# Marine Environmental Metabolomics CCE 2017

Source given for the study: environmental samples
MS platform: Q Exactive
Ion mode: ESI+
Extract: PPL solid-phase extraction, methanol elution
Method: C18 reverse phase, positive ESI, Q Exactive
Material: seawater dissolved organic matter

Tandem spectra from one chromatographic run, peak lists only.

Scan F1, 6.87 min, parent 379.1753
LARGE at m/z 255.1383; 269.1536; 287.1642; 297.1487; 315.1588; 333.1699; 343.1549; 361.1650; 361.2028; 379.1743.

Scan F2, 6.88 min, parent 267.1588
SMALL at m/z 123.0804; 203.1434; 207.1384; 231.1379.
LARGE at m/z 151.0756; 189.1275; 193.0861; 211.0966; 249.1485; 267.1588.

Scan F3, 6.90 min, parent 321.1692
LARGE at m/z 107.0855; 119.0856; 173.1328; 215.1432; 257.1534; 261.1482; 275.1642; 285.1484; 303.1590; 321.1692.

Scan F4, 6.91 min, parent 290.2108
LARGE at m/z 91.0543; 105.0699; 117.0699; 129.0699; 131.0856; 143.0856; 181.1013; 237.1639; 272.2007; 290.2111.

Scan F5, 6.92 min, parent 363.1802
SMALL at m/z 303.1589.
LARGE at m/z 253.1584; 257.1545; 271.1690; 281.1534; 299.1637; 317.1746; 327.1591; 345.1698; 363.1793.

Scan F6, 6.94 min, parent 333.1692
SMALL at m/z 157.1017; 297.1487.
LARGE at m/z 107.0858; 159.1170; 227.1432; 245.1530; 269.1537; 287.1642; 315.1586; 333.1689.

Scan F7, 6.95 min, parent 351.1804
LARGE at m/z 119.0856; 123.0805; 145.1013; 245.1535; 269.1537; 287.1642; 305.1746; 315.1587; 333.1699; 351.1790.

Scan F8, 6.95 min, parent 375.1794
SMALL at m/z 157.1018; 269.1534; 283.1687; 311.1640; 329.1754; 339.1594; 357.1323; 357.2078.
LARGE at m/z 357.1693; 375.1787.

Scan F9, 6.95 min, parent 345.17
SMALL at m/z 119.0857; 157.1014; 239.1441; 253.1581; 281.1535; 285.1479; 299.1638; 327.1587; 327.1966.
LARGE at m/z 345.1688.

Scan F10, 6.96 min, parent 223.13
LARGE at m/z 85.0286; 107.0856; 139.1117; 149.0964; 159.1172; 163.1120; 165.0913; 177.1275; 205.1225; 223.1325.

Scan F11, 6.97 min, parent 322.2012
SMALL at m/z 121.0650; 124.0759; 138.0914; 164.1069; 192.1381; 220.1337; 238.1441; 286.1806.
LARGE at m/z 304.1906; 322.2016.

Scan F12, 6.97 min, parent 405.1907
SMALL at m/z 121.1016; 183.1169; 299.1635; 313.1790; 323.1629; 369.1705.
LARGE at m/z 341.1751; 359.1860; 387.1798; 405.1893.

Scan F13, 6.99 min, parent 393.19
LARGE at m/z 121.1011; 157.1014; 171.1172; 283.1683; 311.1638; 329.1749; 347.1864; 357.1698; 375.1808; 393.1916.

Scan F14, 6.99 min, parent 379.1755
LARGE at m/z 107.0856; 157.1014; 269.1538; 287.1645; 315.1585; 333.1703; 343.1539; 361.1643; 361.2028; 379.1701.

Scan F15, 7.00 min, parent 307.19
SMALL at m/z 231.1382.
LARGE at m/z 109.0648; 123.0804; 151.0755; 189.1275; 207.1382; 261.1481; 289.1435; 289.1796; 307.1895.

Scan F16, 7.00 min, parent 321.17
LARGE at m/z 145.1015; 215.1429; 229.1591; 243.1378; 257.1537; 261.1489; 275.1639; 285.1483; 303.1585; 321.1687.

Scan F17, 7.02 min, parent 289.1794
LARGE at m/z 109.0649; 119.0857; 151.0754; 185.1330; 213.1277; 229.1593; 231.1380; 243.1374; 271.1692; 289.1797.

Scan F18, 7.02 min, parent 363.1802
SMALL at m/z 119.0857; 173.0964.
LARGE at m/z 257.1534; 271.1689; 281.1533; 299.1638; 317.1747; 327.1593; 345.1702; 363.1793.

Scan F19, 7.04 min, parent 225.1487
SMALL at m/z 95.0856; 107.0857; 165.1276; 189.1275.
LARGE at m/z 109.1014; 121.1013; 147.1170; 149.0964; 207.1383; 225.1488.

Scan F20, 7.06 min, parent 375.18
SMALL at m/z 81.0700; 107.0856; 109.1014; 137.0964; 283.1692; 311.2000.
LARGE at m/z 311.1638; 329.1750; 357.1698; 375.1783.

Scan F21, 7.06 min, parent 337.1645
LARGE at m/z 97.0286; 151.0756; 189.1275; 235.1330; 245.1537; 273.1487; 291.1591; 301.1435; 319.1539; 337.1627.

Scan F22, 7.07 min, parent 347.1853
SMALL at m/z 133.1013; 159.1175; 283.1327; 301.1432; 311.1637; 329.1380.
LARGE at m/z 283.1689; 301.1798; 329.1747; 347.1844.

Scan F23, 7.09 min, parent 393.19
LARGE at m/z 119.0856; 121.1013; 161.0967; 283.1696; 311.1640; 329.1744; 347.1855; 357.1696; 375.1805; 393.1906.

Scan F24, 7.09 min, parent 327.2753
SMALL at m/z 170.1540; 195.1499; 250.2163; 267.2433; 268.2271; 293.2231; 310.2486.
LARGE at m/z 152.1435; 212.1760; 327.2755.

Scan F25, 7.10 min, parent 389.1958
SMALL at m/z 133.1011; 297.1848; 327.1942; 343.1536; 343.1908; 371.1471.
LARGE at m/z 325.1797; 353.1748; 371.1858; 389.1949.

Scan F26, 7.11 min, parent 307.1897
SMALL at m/z 109.0649; 123.0806; 145.1013; 233.1176; 271.1689; 289.1793.
LARGE at m/z 151.0756; 189.1276; 207.1382; 307.1894.

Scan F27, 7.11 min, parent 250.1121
SMALL at m/z 134.0461; 165.0230; 194.0496.
LARGE at m/z 182.0497; 250.1121.

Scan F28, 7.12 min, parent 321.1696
SMALL at m/z 145.1014; 173.0968.
LARGE at m/z 119.0855; 215.1436; 257.1536; 261.1481; 275.1641; 285.1484; 303.1590; 321.1688.

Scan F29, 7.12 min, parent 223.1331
SMALL at m/z 119.0857; 121.1014; 125.0600; 139.1119; 163.1118; 177.1277; 205.1227; 223.1323.
LARGE at m/z 85.0286; 165.0912.

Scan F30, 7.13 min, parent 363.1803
SMALL at m/z 281.1543.
LARGE at m/z 171.1169; 257.1530; 271.1695; 285.1482; 299.1639; 317.1749; 327.1592; 345.1703; 363.1791.

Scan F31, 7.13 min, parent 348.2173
SMALL at m/z 120.0809; 157.1013.
LARGE at m/z 121.0649; 143.0856; 145.1013; 160.1122; 235.1483; 253.1587; 270.1851; 312.1954.

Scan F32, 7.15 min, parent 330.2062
SMALL at m/z 117.0697.
LARGE at m/z 120.0810; 121.0648; 143.0856; 145.1013; 160.1123; 235.1488; 253.1591; 270.1847; 312.1958.

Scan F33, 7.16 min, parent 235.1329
SMALL at m/z 107.0856; 133.1013; 147.1168; 193.1225.
LARGE at m/z 151.0756; 175.1119; 177.0913; 189.1273; 217.1228; 235.1327.

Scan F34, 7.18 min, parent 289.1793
SMALL at m/z 85.0649; 187.1120.
LARGE at m/z 189.1275; 205.1226; 213.1276; 219.1382; 229.1585; 231.1382; 271.1691; 289.1793.

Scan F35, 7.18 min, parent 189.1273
SMALL at m/z 105.0700; 119.0856; 133.1012; 143.0858; 145.1013; 147.1169; 159.1170.
LARGE at m/z 156.0936; 171.1169; 189.1275.

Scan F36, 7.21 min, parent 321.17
SMALL at m/z 107.0855; 159.1171; 215.1431; 261.1491.
LARGE at m/z 229.1592; 257.1540; 275.1647; 285.1486; 303.1591; 321.1685.

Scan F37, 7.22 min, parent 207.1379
LARGE at m/z 97.0650; 109.0650; 119.0857; 121.1013; 139.1120; 147.0806; 147.1171; 161.1328; 189.1276; 207.1385.

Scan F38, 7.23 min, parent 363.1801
SMALL at m/z 107.0858; 253.1593; 257.1536; 303.1581.
LARGE at m/z 271.1695; 299.1638; 317.1750; 327.1591; 345.1701; 363.1795.

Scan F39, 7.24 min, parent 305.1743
LARGE at m/z 109.0649; 151.0757; 159.1170; 173.0959; 241.1595; 245.1536; 259.1692; 263.1643; 287.1640; 305.1739.

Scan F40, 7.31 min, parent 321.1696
LARGE at m/z 109.1014; 111.0441; 123.0805; 243.1371; 257.1537; 261.1489; 275.1644; 285.1490; 303.1590; 321.1690.

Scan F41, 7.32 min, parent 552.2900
LARGE at m/z 81.0701; 93.0548; 99.0806; 117.0913; 132.0446; 175.1331; 193.1436; 269.0916; 401.1704; 459.2132.

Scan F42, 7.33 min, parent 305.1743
SMALL at m/z 159.1171.
LARGE at m/z 107.0857; 109.0649; 126.0220; 173.0966; 245.1539; 259.1695; 263.1639; 287.1642; 305.1743.

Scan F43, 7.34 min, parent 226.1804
LARGE at m/z 81.0702; 83.0858; 85.0286; 95.0857; 107.0855; 121.1015; 162.0077; 163.1482; 180.1748; 226.1804.

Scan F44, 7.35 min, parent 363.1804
SMALL at m/z 253.1598; 303.1575.
LARGE at m/z 257.1541; 271.1692; 281.1535; 299.1645; 317.1749; 327.1589; 345.1704; 363.1792.

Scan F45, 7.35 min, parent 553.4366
SMALL at m/z 79.0548; 81.0701; 121.1019; 147.0805; 149.0960; 175.1106; 179.9041; 447.3450; 535.4272.
LARGE at m/z 553.4372.

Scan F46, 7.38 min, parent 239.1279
LARGE at m/z 83.0858; 107.0857; 109.1014; 111.0806; 125.0964; 153.0913; 179.1069; 181.0862; 197.1176; 239.1274.

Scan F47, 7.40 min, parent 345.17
SMALL at m/z 95.0857; 107.0857; 253.1592; 281.1537; 285.1485; 309.1484; 327.1952.
LARGE at m/z 299.1641; 327.1590; 345.1685.

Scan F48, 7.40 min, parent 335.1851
LARGE at m/z 107.0857; 159.1175; 243.1381; 271.1697; 289.1432; 289.1800; 299.1641; 317.1381; 317.1750; 335.1849.

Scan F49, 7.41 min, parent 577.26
SMALL at m/z 121.1016; 451.2603.
LARGE at m/z 148.0041; 344.2569; 424.2501; 452.2450; 577.2620.

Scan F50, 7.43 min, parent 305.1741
SMALL at m/z 151.0756; 173.1328; 203.1066.
LARGE at m/z 159.1170; 241.1584; 245.1538; 259.1700; 269.1541; 287.1645; 305.1747.

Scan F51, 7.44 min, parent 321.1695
LARGE at m/z 159.1176; 201.1274; 215.1433; 243.1371; 257.1539; 261.1480; 275.1648; 285.1485; 303.1588; 321.1689.

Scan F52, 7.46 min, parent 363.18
LARGE at m/z 159.1170; 174.1277; 271.1693; 281.1535; 299.1639; 303.1579; 317.1742; 327.1588; 345.1696; 363.1789.

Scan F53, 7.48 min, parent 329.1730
SMALL at m/z 93.0701; 109.0647; 125.1076; 135.0810; 227.1054; 269.1534; 283.1684; 311.1637.
LARGE at m/z 177.0890; 329.1727.

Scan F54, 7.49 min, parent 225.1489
SMALL at m/z 81.0702; 107.0858; 109.1013; 149.0964; 189.1275; 225.1476.
LARGE at m/z 85.0286; 121.1014; 123.1170; 207.1384.

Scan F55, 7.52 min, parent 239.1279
SMALL at m/z 81.0701; 83.0493; 107.0856; 193.1225; 221.1177.
LARGE at m/z 105.0336; 163.0756; 179.1068; 197.1174; 239.1262.

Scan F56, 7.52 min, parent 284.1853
SMALL at m/z 95.0857; 97.0650.
LARGE at m/z 113.0962; 155.1069.

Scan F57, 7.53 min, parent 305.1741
SMALL at m/z 107.0858; 245.1543; 269.1538.
LARGE at m/z 151.0755; 159.1170; 207.1386; 241.1598; 259.1693; 287.1641; 305.1740.

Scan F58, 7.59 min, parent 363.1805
LARGE at m/z 171.1166; 271.1690; 281.1536; 285.1485; 299.1637; 317.1754; 327.1585; 345.1701; 345.2072; 363.1791.

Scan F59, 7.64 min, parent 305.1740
SMALL at m/z 119.0855; 145.1018; 159.1170; 241.1591.
LARGE at m/z 171.1176; 245.1535; 259.1691; 269.1539; 287.1640; 305.1737.

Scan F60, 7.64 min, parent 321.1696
LARGE at m/z 119.0855; 171.1173; 243.1388; 257.1541; 261.1491; 275.1642; 285.1479; 303.1592; 303.1958; 321.1684.
